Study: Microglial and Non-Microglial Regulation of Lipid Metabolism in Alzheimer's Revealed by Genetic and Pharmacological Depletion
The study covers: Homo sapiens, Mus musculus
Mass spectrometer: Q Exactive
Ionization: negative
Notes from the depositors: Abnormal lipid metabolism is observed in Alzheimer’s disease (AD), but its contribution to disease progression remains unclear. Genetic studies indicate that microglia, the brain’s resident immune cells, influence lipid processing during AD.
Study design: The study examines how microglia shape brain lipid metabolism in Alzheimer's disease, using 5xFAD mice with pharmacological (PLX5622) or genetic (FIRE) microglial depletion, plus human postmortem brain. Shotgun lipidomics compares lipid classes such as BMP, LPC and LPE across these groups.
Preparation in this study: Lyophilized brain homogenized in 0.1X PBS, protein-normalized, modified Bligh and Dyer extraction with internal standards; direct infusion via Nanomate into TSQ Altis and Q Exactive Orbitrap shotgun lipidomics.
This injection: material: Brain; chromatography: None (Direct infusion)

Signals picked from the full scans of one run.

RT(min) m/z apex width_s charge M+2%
2.64 873.593 9.6e4 21 - -
2.65 818.579 9.8e4 32 - -
2.66 884.444 9.5e4 13 - -
2.67 810.596 7.8e4 5 - -
2.68 856.515 9.1e4 13 - -
2.68 844.482 7.0e4 5 - -
2.69 702.541 9.8e4 18 - -
2.69 567.443 8.5e4 5 - -
2.69 846.477 8.0e4 6 - -
2.69 641.524 7.6e4 7 - -
2.70 919.596 9.2e4 19 - -
2.70 626.948 8.6e4 4 - -
2.70 501.279 8.1e4 17 - -
2.70 625.941 7.3e4 6 - -
2.70 753.559 1.0e5 9 - -
2.70 500.252 8.8e4 18 - -
2.70 776.494 8.4e4 12 - -
2.71 970.917 9.6e4 26 - -
2.71 791.596 9.0e4 4 - -
2.71 758.566 6.8e4 7 - -
2.72 886.441 9.9e4 12 - -
2.72 884.470 8.4e4 8 - -
2.73 754.548 6.4e4 3 - -
2.74 923.608 8.7e4 24 - -
2.74 746.556 7.8e4 6 - -
2.74 904.594 7.6e4 5 - -
2.74 572.478 7.5e4 13 - -
2.75 591.399 9.5e4 7 - -
2.75 858.550 8.6e4 16 - -
2.75 823.539 7.0e4 3 - -
2.76 620.942 8.5e4 10 - -
2.76 599.317 8.5e4 4 - -
2.76 656.572 7.7e4 4 - -
2.76 630.537 8.8e4 8 - -
2.76 815.722 8.1e4 6 - -
2.76 715.564 8.0e4 5 - -
2.77 804.934 8.4e4 9 - -
2.78 588.953 9.5e4 3 - -
2.78 847.501 8.2e4 13 - -
2.78 810.941 7.7e4 4 - -
2.78 860.469 6.2e4 5 - -
2.79 856.497 9.4e4 16 - -
2.79 889.668 8.8e4 4 - -
2.79 809.561 8.5e4 7 - -
2.79 770.932 7.2e4 7 - -
2.80 858.923 9.8e4 37 - -
2.80 820.538 9.4e4 9 - -
2.80 527.444 7.5e4 5 - -
2.81 740.424 7.3e4 5 - -
2.82 732.551 8.3e4 14 - -
2.83 886.441 8.9e4 10 - -
2.83 739.390 7.1e4 4 - -
2.83 725.432 5.9e4 3 - -
2.83 721.500 9.8e4 28 - -
2.83 704.941 8.5e4 12 - -
2.83 818.578 8.0e4 7 - -
2.84 824.527 8.6e4 6 - -
2.84 741.499 7.6e4 4 - -
2.85 641.524 9.7e4 5 - -
2.85 945.500 8.8e4 7 - -
2.85 770.932 7.4e4 2 - -
2.86 802.494 8.8e4 8 - -
2.86 650.400 7.1e4 18 - -
2.86 873.637 6.7e4 9 - -
2.87 804.933 8.8e4 10 - -
2.87 874.603 7.2e4 6 - -
2.89 925.921 9.1e4 12 - -
2.90 851.521 9.1e4 6 - -
2.90 604.947 7.3e4 5 - -
2.90 904.513 9.5e4 16 - -
2.91 588.953 9.0e4 9 - -
2.91 848.562 8.8e4 14 - -
2.91 758.566 8.3e4 7 - -
2.91 935.941 7.6e4 3 - -
2.91 893.617 6.0e4 5 - -
2.92 918.830 8.8e4 20 - -
2.93 876.524 8.8e4 4 - -
2.93 870.617 8.0e4 9 - -
2.94 740.423 8.3e4 7 - -
2.95 567.443 9.7e4 15 - -
2.96 890.680 7.2e4 6 - -
2.97 875.924 1.0e5 4 - -
2.97 626.525 8.6e4 3 - -
2.97 500.252 7.8e4 10 - -
2.98 809.562 9.0e4 6 - -
2.99 970.918 7.6e4 3 - -
3.01 715.566 7.9e4 8 - -
3.03 893.617 9.2e4 14 - -
3.03 632.445 9.1e4 6 - -
3.04 809.562 8.8e4 36 - -
3.06 898.505 9.4e4 13 - -
3.07 849.593 8.2e4 13 - -
3.08 770.932 8.1e4 17 - -
3.08 529.310 7.0e4 6 - -
3.09 572.478 8.0e4 26 - -
3.09 755.497 7.1e4 4 - -
3.09 833.543 6.4e4 6 - -
3.10 628.379 8.3e4 19 - -
3.11 856.498 9.0e4 6 - -
3.11 875.488 8.1e4 14 - -
3.11 886.441 8.0e4 15 - -
3.11 923.608 7.5e4 10 - -
3.11 590.498 6.7e4 5 - -
3.11 758.566 9.8e4 8 - -
3.11 830.624 8.7e4 7 - -
3.11 588.952 8.5e4 16 - -
3.11 641.524 8.3e4 6 - -
3.11 626.525 8.1e4 5 - -
3.11 802.955 5.7e4 6 - -
3.12 815.722 1.0e5 24 - -
3.12 870.618 8.8e4 11 - -
3.12 650.400 8.2e4 4 - -
3.12 567.443 7.1e4 3 - -
3.13 604.513 6.1e4 3 - -
3.14 919.596 9.7e4 7 - -
3.14 754.549 8.3e4 6 - -
3.15 879.497 8.9e4 16 - -
3.16 741.500 9.9e4 20 - -
3.16 783.568 9.8e4 13 - -
3.16 527.443 9.0e4 19 - -
3.16 820.539 8.5e4 12 - -
3.16 791.596 8.0e4 8 - -
3.17 906.593 8.4e4 4 - -
3.17 769.498 7.3e4 4 - -
3.17 816.545 1.0e5 5 - -
3.17 721.500 9.7e4 17 - -
3.17 800.561 8.9e4 5 - -
3.17 819.571 8.7e4 7 - -
3.17 725.432 7.2e4 6 - -
3.18 847.502 7.6e4 4 - -
3.19 776.495 7.7e4 4 - -
3.22 873.593 9.1e4 20 - -
3.23 890.681 8.5e4 5 - -
3.24 818.578 1.0e5 14 - -
3.24 884.470 9.9e4 10 - -
3.24 567.443 8.0e4 4 - -
3.24 501.279 8.4e4 8 - -
3.24 655.504 8.2e4 7 - -
3.24 681.500 8.1e4 2 - -
3.24 810.539 8.0e4 3 - -
3.24 641.524 7.6e4 14 - -
3.25 889.668 8.4e4 7 - -
3.26 876.482 9.4e4 27 - -
3.26 599.317 8.8e4 6 - -
3.27 651.472 7.7e4 7 - -
3.27 770.566 7.6e4 5 - -
3.27 625.941 7.3e4 8 - -
3.27 632.445 6.9e4 9 - -
3.28 660.951 9.3e4 5 - -
3.28 884.444 8.7e4 15 - -
3.29 804.934 9.6e4 12 - -
3.29 976.925 9.3e4 12 - -
3.30 921.925 9.8e4 10 - -
3.30 500.252 8.8e4 9 - -
3.30 858.549 8.0e4 7 - -
3.30 919.596 7.7e4 7 - -
3.30 604.513 7.5e4 9 - -
3.31 936.934 9.3e4 5 - -
3.31 702.541 8.9e4 13 - -
3.31 970.916 8.8e4 8 - -
3.31 819.571 8.2e4 5 - -
3.31 796.462 7.4e4 8 - -
3.32 820.639 8.5e4 4 - -
3.33 870.617 6.4e4 5 - -
3.34 776.494 9.7e4 5 - -
3.34 849.593 8.6e4 6 - -
3.35 725.432 8.3e4 5 - -
3.36 843.590 8.7e4 4 - -
3.36 908.920 8.0e4 7 - -
3.36 802.955 7.9e4 3 - -
3.36 875.488 7.9e4 4 - -
3.36 860.470 7.6e4 7 - -
3.36 852.524 7.5e4 11 - -
3.38 718.526 9.9e4 5 - -
3.38 591.399 7.5e4 6 - -
3.39 847.502 8.9e4 15 - -
3.39 820.538 8.6e4 6 - -
3.39 945.502 6.8e4 4 - -
3.40 893.617 8.9e4 10 - -
3.40 877.668 7.1e4 4 - -
3.41 770.565 9.7e4 18 - -
3.41 879.497 9.2e4 9 - -
3.41 861.545 8.7e4 6 - -
3.41 866.514 8.6e4 5 - -
3.41 772.580 8.5e4 8 - -
3.41 590.497 7.3e4 7 - -
3.41 786.927 7.1e4 4 - -
3.42 904.513 7.7e4 6 - -
3.43 625.941 1.0e5 9 - -
3.43 848.562 9.4e4 8 - -
3.44 810.539 9.3e4 8 - -
3.44 865.666 8.7e4 10 - -
3.44 816.545 8.3e4 4 - -
3.45 782.405 7.3e4 12 - -
3.45 904.594 6.4e4 3 - -
3.47 838.536 9.9e4 6 - -
3.47 860.551 6.2e4 4 - -
3.48 629.373 9.4e4 5 - -
3.49 815.722 8.3e4 10 - -
3.49 810.596 6.7e4 5 - -
3.50 858.924 9.7e4 6 - -
3.50 721.500 8.2e4 6 - -
3.50 640.343 6.8e4 6 - -
3.52 818.579 7.5e4 6 - -
3.52 604.476 9.3e4 10 - -
3.55 659.516 8.8e4 17 - -
3.55 847.502 8.7e4 7 - -
3.55 900.936 8.4e4 4 - -
3.55 877.668 8.2e4 4 - -
3.56 849.593 9.3e4 9 - -
3.56 823.540 7.5e4 4 - -
3.57 908.636 9.2e4 9 - -
3.57 852.524 8.4e4 8 - -
3.57 714.504 8.1e4 5 - -
3.57 860.470 7.6e4 7 - -
3.58 783.567 8.6e4 15 - -
3.58 889.667 8.5e4 7 - -
3.58 588.953 8.8e4 12 - -
3.59 874.603 6.7e4 5 - -
3.60 815.722 8.2e4 6 - -
3.61 866.515 9.0e4 3 - -
3.62 747.432 9.4e4 7 - -
3.63 858.924 9.6e4 11 - -
3.64 873.593 8.6e4 10 - -
3.65 579.445 8.7e4 20 - -
3.65 810.596 8.7e4 13 - -
3.65 886.441 7.3e4 5 - -
3.65 643.444 7.1e4 4 - -
3.65 684.584 9.8e4 27 - -
3.65 597.426 9.5e4 5 - -
3.65 650.400 9.2e4 5 - -
3.65 988.839 8.8e4 5 - -
3.65 632.445 7.6e4 7 - -
3.65 876.525 7.6e4 8 - -
3.65 640.343 6.3e4 5 - -
3.68 856.514 8.1e4 5 - -
3.68 898.505 7.7e4 10 - -
3.68 851.492 6.8e4 4 - -
3.69 754.548 9.1e4 10 - -
3.69 591.400 6.8e4 8 - -
3.70 834.575 9.3e4 27 - -
3.70 630.537 8.9e4 22 - -
3.70 847.502 8.7e4 7 - -
3.70 923.608 7.8e4 12 - -
3.70 776.477 7.4e4 7 - -
3.71 795.593 8.2e4 8 - -
3.71 810.941 7.9e4 7 - -
3.71 501.279 7.6e4 11 - -
3.72 730.562 9.5e4 6 - -
3.72 858.551 7.9e4 6 - -
3.72 781.568 7.9e4 6 - -
3.72 864.612 7.4e4 6 - -
3.72 952.927 8.2e4 3 - -
3.72 818.579 7.2e4 13 - -
3.72 893.617 6.8e4 4 - -
3.72 900.482 6.2e4 3 - -
3.73 760.483 9.9e4 12 - -
3.73 620.942 9.4e4 19 - -
3.73 758.566 8.0e4 8 - -
3.75 779.477 9.3e4 17 - -
3.75 821.466 8.9e4 9 - -
3.76 866.516 9.7e4 4 - -
3.76 567.443 9.5e4 12 - -
3.76 910.934 7.9e4 7 - -
3.77 884.444 8.3e4 9 - -
3.78 770.565 9.8e4 5 - -
3.78 746.557 9.6e4 16 - -
3.78 746.408 8.6e4 9 - -
3.78 769.498 8.4e4 13 - -
3.78 870.617 7.6e4 10 - -
3.79 732.551 8.9e4 7 - -
3.79 809.561 8.5e4 8 - -
3.79 783.568 8.1e4 10 - -
3.79 849.593 7.0e4 5 - -
3.79 500.252 6.7e4 14 - -
3.80 802.494 9.3e4 8 - -
3.80 604.513 7.3e4 4 - -
3.81 788.939 8.2e4 14 - -
3.81 681.500 6.6e4 5 - -
3.81 730.562 6.3e4 5 - -
3.81 862.551 6.0e4 7 - -
3.82 772.580 8.7e4 13 - -
3.82 875.489 6.1e4 2 - -
3.83 628.380 8.3e4 12 - -
3.83 820.539 8.3e4 12 - -
3.83 572.478 8.0e4 9 - -
3.83 819.571 7.3e4 3 - -
3.84 900.936 1.0e5 6 - -
3.84 848.562 7.4e4 7 - -
3.84 632.445 7.3e4 5 - -
3.84 808.678 6.7e4 4 - -
3.85 770.932 9.9e4 38 - -
3.85 833.517 9.0e4 8 - -
3.85 935.941 7.2e4 5 - -
3.85 604.948 6.3e4 13 - -
3.86 718.524 1.0e5 8 - -
3.86 851.493 9.6e4 9 - -
3.86 955.927 8.8e4 4 - -
3.86 545.318 8.4e4 9 - -
3.86 760.581 8.3e4 9 - -
3.86 872.516 7.2e4 3 - -
3.86 898.505 7.0e4 4 - -
3.86 608.949 8.4e4 11 - -
3.86 879.497 8.1e4 9 - -
3.86 808.927 8.1e4 15 - -
3.86 877.623 7.4e4 4 - -
3.86 810.941 7.2e4 5 - -
3.86 946.576 7.2e4 6 - -
3.86 876.483 6.8e4 4 - -
3.87 855.520 9.5e4 4 - -
3.87 620.942 8.4e4 10 - -
3.87 668.960 8.3e4 5 - -
3.87 919.596 8.0e4 5 - -
3.87 872.633 7.9e4 3 - -
3.87 604.476 7.4e4 4 - -
3.87 860.470 6.7e4 3 - -
3.88 684.584 8.8e4 9 - -
3.88 903.602 8.1e4 3 - -
3.88 866.515 7.9e4 3 - -
3.88 815.722 7.4e4 6 - -
3.88 837.472 6.6e4 4 - -
3.88 884.470 6.5e4 4 - -
3.89 820.602 8.8e4 4 - -
3.89 925.921 8.1e4 6 - -
3.90 908.920 8.3e4 3 - -
3.90 952.928 7.9e4 3 - -
3.93 875.924 7.1e4 3 - -
3.93 720.856 5.2e4 4 - -
3.93 970.937 3.6e4 2 - -
3.93 902.949 3.3e4 2 - -
3.93 869.949 3.2e4 3 - -
3.93 660.445 3.1e4 3 - -
3.93 870.942 3.1e4 5 - -
3.93 566.951 2.8e4 3 - -
3.93 655.947 2.7e4 3 - -
3.93 821.932 4.7e4 3 - -
